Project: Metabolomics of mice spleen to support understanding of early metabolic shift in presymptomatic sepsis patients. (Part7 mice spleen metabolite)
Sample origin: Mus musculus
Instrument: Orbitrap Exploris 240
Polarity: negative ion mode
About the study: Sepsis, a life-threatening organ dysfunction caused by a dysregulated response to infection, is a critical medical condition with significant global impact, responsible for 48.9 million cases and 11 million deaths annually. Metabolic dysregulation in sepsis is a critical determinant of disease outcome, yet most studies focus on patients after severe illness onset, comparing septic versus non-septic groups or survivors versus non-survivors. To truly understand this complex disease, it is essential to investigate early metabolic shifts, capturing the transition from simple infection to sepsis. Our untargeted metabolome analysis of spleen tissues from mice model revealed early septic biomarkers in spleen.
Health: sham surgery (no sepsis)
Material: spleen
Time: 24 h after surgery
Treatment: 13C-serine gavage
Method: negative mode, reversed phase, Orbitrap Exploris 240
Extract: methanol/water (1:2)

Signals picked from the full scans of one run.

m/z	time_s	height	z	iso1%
366.961	289	5.7e4	-	-
132.868	290	3.1e5	-	-
244.130	290	2.0e5	-	-
286.188	290	2.0e5	1	14
373.209	290	1.3e5	-	-
886.465	290	9.8e4	-	-
136.863	290	8.9e4	-	-
360.141	290	5.5e4	-	-
382.173	290	2.0e5	1	18
402.113	290	1.3e5	-	-
219.845	290	1.3e5	-	-
172.868	290	1.2e5	-	-
183.848	290	1.0e5	-	-
358.173	290	7.7e4	-	-
189.858	290	6.5e4	-	-
338.859	290	5.6e4	-	-
199.072	291	1.1e5	-	-
324.097	291	9.7e4	-	-
414.247	291	8.7e4	-	-
628.270	291	7.6e4	-	-
330.016	291	6.0e4	-	-
408.026	292	6.9e4	-	-
397.997	292	6.3e4	-	-
376.004	292	5.9e4	-	-
207.931	292	3.8e5	-	-
730.365	292	3.7e5	1	34
258.146	292	2.9e5	1	17
343.199	292	2.2e5	-	-
304.869	292	1.8e5	-	-
348.859	292	1.7e5	-	-
307.856	292	1.3e5	-	-
163.941	292	1.1e5	-	-
465.787	292	8.3e4	1	34
511.793	292	7.9e4	1	30
123.902	292	7.2e4	-	-
372.139	292	5.8e4	-	-
136.910	293	2.4e5	-	-
438.211	293	8.1e4	-	-
138.907	293	8.0e4	-	-
248.887	293	7.6e4	-	-
231.871	293	7.4e4	-	-
179.936	293	6.8e4	-	-
199.899	293	5.9e4	-	-
92.920	293	5.6e4	-	-
215.868	294	4.0e5	-	-
125.873	294	3.6e5	-	-
217.866	294	2.8e5	-	-
336.859	294	2.5e5	1	9
127.870	294	2.3e5	-	-
126.881	294	2.1e5	-	-
229.874	294	2.1e5	-	-
239.903	294	2.0e5	-	-
197.902	294	1.7e5	-	-
302.172	294	1.7e5	-	-
170.871	294	1.7e5	-	-
329.183	294	1.7e5	-	-
128.878	294	1.6e5	-	-
601.248	294	1.3e5	-	-
164.836	294	1.2e5	-	-
207.837	294	1.2e5	-	-
187.861	294	1.1e5	-	-
315.168	294	1.1e5	-	-
205.840	294	1.1e5	-	-
211.918	294	1.0e5	-	-
221.842	294	9.0e4	-	-
326.830	294	8.9e4	-	-
238.858	294	7.4e4	-	-
185.845	294	7.3e4	-	-
182.897	294	6.9e4	-	-
149.887	294	6.0e4	-	-
223.902	294	5.8e4	-	-
373.221	294	5.8e4	-	-
153.900	294	5.7e4	-	-
357.226	294	3.5e5	-	-
155.874	294	1.7e5	-	-
695.349	294	1.0e5	-	-
358.047	295	2.2e5	-	-
348.018	295	1.9e5	-	-
637.343	295	1.4e5	-	-
359.055	295	1.1e5	-	-
288.157	295	9.5e4	-	-
387.225	295	7.2e4	-	-
800.942	295	6.4e4	-	-
823.444	295	6.2e4	-	-
345.178	295	5.7e4	-	-
351.932	296	4.4e5	-	-
466.279	296	3.5e5	1	22
102.949	296	3.3e5	1	4
315.204	296	2.7e5	-	-
353.929	296	2.4e5	-	-
290.063	296	2.0e5	-	-
343.036	296	8.9e4	-	-
568.140	296	8.6e4	-	-
643.318	296	3.0e5	1	30
694.315	296	2.1e5	-	-
815.428	296	1.9e5	2	81
409.257	296	1.4e5	-	-
351.029	296	1.0e5	-	-
472.253	296	8.0e4	-	-
396.026	297	4.0e5	-	-
518.248	297	2.7e5	-	-
385.998	297	2.7e5	-	-
359.157	297	2.7e5	-	-
375.969	297	1.6e5	1	21
516.268	297	1.5e5	1	25
387.994	297	7.8e4	-	-
180.900	298	2.3e5	-	-
420.225	298	1.5e5	-	-
257.914	298	8.7e4	-	-
457.278	298	7.7e4	-	-
258.916	298	6.4e4	-	-
723.932	298	3.3e5	2	84
695.421	298	1.8e5	2	84
746.935	298	1.5e5	-	-
718.425	298	1.0e5	2	74
358.173	298	7.3e4	-	-
416.194	298	5.5e4	-	-
850.946	299	3.6e5	2	100
361.952	299	2.0e5	-	-
366.215	299	1.5e5	-	-
415.231	299	7.3e4	-	-
304.151	299	6.3e4	-	-
382.011	300	4.5e5	1	19
371.981	300	2.5e5	1	16
337.012	300	2.4e5	-	-
326.984	300	2.3e5	-	-
258.146	300	2.3e5	-	-
251.053	300	1.5e5	-	-
383.114	300	1.4e5	-	-
363.949	300	1.3e5	-	-
351.081	300	9.3e4	-	-
342.052	300	6.9e4	-	-
259.070	300	5.5e4	-	-
325.989	300	4.1e5	-	-
502.174	300	3.6e5	-	-
492.146	300	2.8e5	-	-
327.987	300	2.4e5	1	32
338.015	300	2.4e5	-	-
300.041	300	2.1e5	-	-
291.021	300	1.7e5	-	-
301.050	300	1.6e5	-	-
494.141	300	1.5e5	-	-
326.997	300	1.3e5	-	-
290.013	300	9.7e4	-	-
317.094	300	9.3e4	-	-
456.167	300	8.1e4	-	-
344.052	300	8.1e4	-	-
419.009	300	6.0e4	-	-
244.130	301	1.7e5	-	-
280.107	301	1.1e5	-	-
386.113	301	9.6e4	-	-
338.183	301	7.6e4	-	-
345.178	301	5.6e4	-	-
439.195	302	4.2e5	1	21
385.257	302	2.1e5	-	-
357.251	302	1.5e5	-	-
245.097	302	1.4e5	-	-
358.047	302	1.2e5	-	-
315.204	302	6.2e4	-	-
359.055	302	6.1e4	-	-
345.214	302	1.5e5	-	-
348.018	302	9.6e4	-	-
469.206	302	7.3e4	-	-
420.098	302	7.0e4	-	-
413.004	303	4.5e5	1	16
589.073	303	2.4e5	-	-
588.254	303	1.7e5	-	-
326.057	303	1.7e5	-	-
335.061	303	1.5e5	-	-
135.032	303	1.4e5	-	-
588.066	303	1.3e5	-	-
366.998	303	9.7e4	-	-
512.929	303	8.5e4	-	-
408.002	303	7.7e4	-	-
205.035	303	7.7e4	-	-
431.064	303	7.4e4	-	-
396.189	303	5.7e4	-	-
397.031	303	5.6e4	-	-
411.996	304	4.0e5	-	-
360.071	304	9.0e4	-	-
383.043	304	8.5e4	-	-
103.040	304	7.6e4	-	-
386.241	304	5.8e4	-	-
391.938	304	3.5e5	1	18
401.967	304	2.7e5	1	24
343.210	304	1.0e5	-	-
135.902	305	4.8e5	-	-
215.868	305	2.3e5	-	-
125.873	305	2.0e5	-	-
227.894	305	1.8e5	-	-
229.874	305	1.7e5	-	-
400.256	305	1.6e5	1	29
386.155	305	1.5e5	-	-
127.870	305	1.2e5	-	-
197.902	305	1.0e5	-	-
187.861	305	9.7e4	-	-
851.511	305	8.1e4	1	48
231.871	305	6.2e4	-	-
625.161	306	3.0e5	1	23
332.194	306	2.3e5	-	-
